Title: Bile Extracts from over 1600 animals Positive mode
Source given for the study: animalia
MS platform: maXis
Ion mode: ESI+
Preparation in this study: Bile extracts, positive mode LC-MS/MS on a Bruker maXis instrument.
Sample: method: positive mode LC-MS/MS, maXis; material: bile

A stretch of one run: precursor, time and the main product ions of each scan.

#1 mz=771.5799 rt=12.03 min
146.9820:137 184.0734:999 185.0760:49 226.9564:79 362.9225:60 599.5054:45 723.4827:50 760.5828:107 761.6083:50

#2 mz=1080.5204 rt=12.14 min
146.9753:194 625.4977:73 749.5022:232 782.5548:240 783.5524:95 808.5757:999 809.5778:768 810.5787:138 876.5676:114 877.5784:89

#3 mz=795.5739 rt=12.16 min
146.9811:532 184.0721:417 599.4967:220 625.5126:265 723.4921:352 724.4904:189 749.5059:390 750.5107:193 782.5637:999 783.5685:444

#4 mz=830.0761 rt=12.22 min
146.9811:422 226.9519:237 599.4991:174 625.5193:205 723.4971:330 749.5143:274 782.5698:999 783.5715:577 808.5839:919 809.5842:505

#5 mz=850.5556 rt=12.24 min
146.9818:618 577.5209:208 578.5195:74 599.5015:401 600.5018:166 723.4935:520 724.4981:219 782.5668:999 783.5701:430 784.5725:117

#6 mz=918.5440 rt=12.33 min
146.9828:571 226.9426:99 577.5293:146 599.5024:297 600.5010:217 723.4976:448 724.4944:228 782.5681:999 783.5681:570 784.5770:94

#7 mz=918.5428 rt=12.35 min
146.9812:741 184.0739:166 226.9505:208 577.5179:136 599.5027:430 600.4981:132 723.4907:514 724.4923:216 782.5701:999 783.5697:551

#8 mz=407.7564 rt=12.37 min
124.9978:300 163.0156:510 184.0724:263 335.1679:444 336.1692:140 337.1742:310 353.1794:229 354.1942:170 355.1887:999 356.1982:299

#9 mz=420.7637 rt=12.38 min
125.0015:278 163.0138:440 184.0733:312 333.1504:258 335.1660:999 336.1729:271 339.2180:434 351.1602:210 353.1790:235 355.1855:325

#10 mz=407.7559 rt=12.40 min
124.9998:104 163.0167:273 181.0261:147 184.0715:205 335.1672:285 337.1768:171 353.1796:256 354.1924:122 355.1900:999 356.1924:166

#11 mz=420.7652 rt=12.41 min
163.0152:301 184.0740:241 333.1548:182 335.1678:999 336.1704:185 337.1774:163 339.2154:467 353.1837:188 355.1931:308 357.2293:290

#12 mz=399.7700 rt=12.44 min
125.0035:115 133.9715:118 163.0147:135 184.0794:75 321.2010:133 331.2130:207 339.2184:999 340.2247:241 357.2281:417 358.2260:85

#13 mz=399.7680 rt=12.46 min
133.9690:162 151.9807:116 163.0157:170 313.2018:107 321.2083:102 331.2175:196 339.2188:999 340.2201:189 357.2315:431 358.2191:113

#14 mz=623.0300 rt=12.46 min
351.9586:144 393.9685:248 413.9806:129 415.9736:166 455.9822:280 475.9928:229 477.9888:378 540.0074:999 558.0192:307 623.0311:949

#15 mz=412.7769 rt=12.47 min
163.0172:216 181.0255:76 184.0757:149 319.1851:127 337.2045:999 338.2074:121 339.2142:231 341.2403:92 355.2072:119 357.2299:170

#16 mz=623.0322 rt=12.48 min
184.0712:147 331.9547:159 393.9710:194 415.9738:173 455.9866:200 475.9948:257 477.9886:367 540.0068:888 558.0177:312 623.0314:999

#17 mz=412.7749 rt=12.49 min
125.0024:74 163.0148:214 301.1445:128 319.1979:121 337.2001:999 338.2038:296 339.2142:312 341.2113:80 355.2124:211 359.2511:119

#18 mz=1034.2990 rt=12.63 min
301.1371:138 413.1786:113 413.2606:999 414.2692:466 415.2718:87 661.8057:43 946.9971:41

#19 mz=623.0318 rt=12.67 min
331.9542:153 393.9694:274 415.9731:124 455.9908:233 475.9977:211 477.9890:443 540.0063:999 541.0023:122 558.0171:320 623.0330:905

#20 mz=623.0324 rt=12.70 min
331.9510:135 393.9689:214 413.9774:142 415.9734:147 455.9871:218 475.9947:236 477.9898:409 540.0067:999 558.0184:349 623.0300:964

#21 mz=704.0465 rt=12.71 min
135.0044:59 184.0715:152 306.0080:56 312.8471:63 357.2305:59 480.9474:61 602.0163:128 622.0383:100 644.0192:999 645.0201:156

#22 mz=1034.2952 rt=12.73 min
301.1462:103 302.1461:48 413.1940:56 413.2635:999 414.2643:220 415.2731:56 644.0080:104

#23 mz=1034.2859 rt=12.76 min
279.2430:44 301.1425:108 413.2654:999 414.2314:123 414.2696:220 643.9823:60

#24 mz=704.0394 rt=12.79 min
225.0383:55 399.0405:82 417.7302:60 506.3711:64 602.0090:69 622.0029:146 643.8896:87 643.9339:154 644.0109:999 645.0233:168

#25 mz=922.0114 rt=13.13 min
223.1056:41 225.1071:37 301.1392:53 385.9398:35 631.9003:32 789.9778:43 922.0099:999

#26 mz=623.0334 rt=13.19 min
393.9695:220 413.9754:135 415.9716:156 455.9882:191 475.9933:256 477.9879:353 540.0055:999 541.0129:133 558.0179:364 623.0322:849

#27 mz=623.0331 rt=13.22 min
393.9711:247 413.9778:147 415.9721:121 455.9892:185 475.9937:239 477.9876:391 540.0059:999 541.0113:118 558.0153:339 623.0317:910

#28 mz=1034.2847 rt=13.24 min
153.1243:56 301.1072:100 301.1379:66 413.2649:999 414.2318:108 414.2725:282 415.2739:62 622.0361:86

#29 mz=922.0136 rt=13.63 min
210.9491:32 643.9948:33 677.8790:34 790.0007:77 922.0061:999

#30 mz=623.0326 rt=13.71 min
393.9709:238 413.9768:162 415.9740:137 455.9850:203 475.9937:185 477.9877:410 540.0061:999 541.0093:133 558.0153:344 623.0340:987

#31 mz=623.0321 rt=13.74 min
331.9515:124 393.9694:250 413.9784:145 415.9734:148 455.9840:192 475.9914:257 477.9889:336 540.0062:999 558.0178:334 623.0308:853

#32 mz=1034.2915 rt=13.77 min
301.1436:109 413.1804:44 413.2628:999 414.2206:88 414.2636:330 415.2748:63
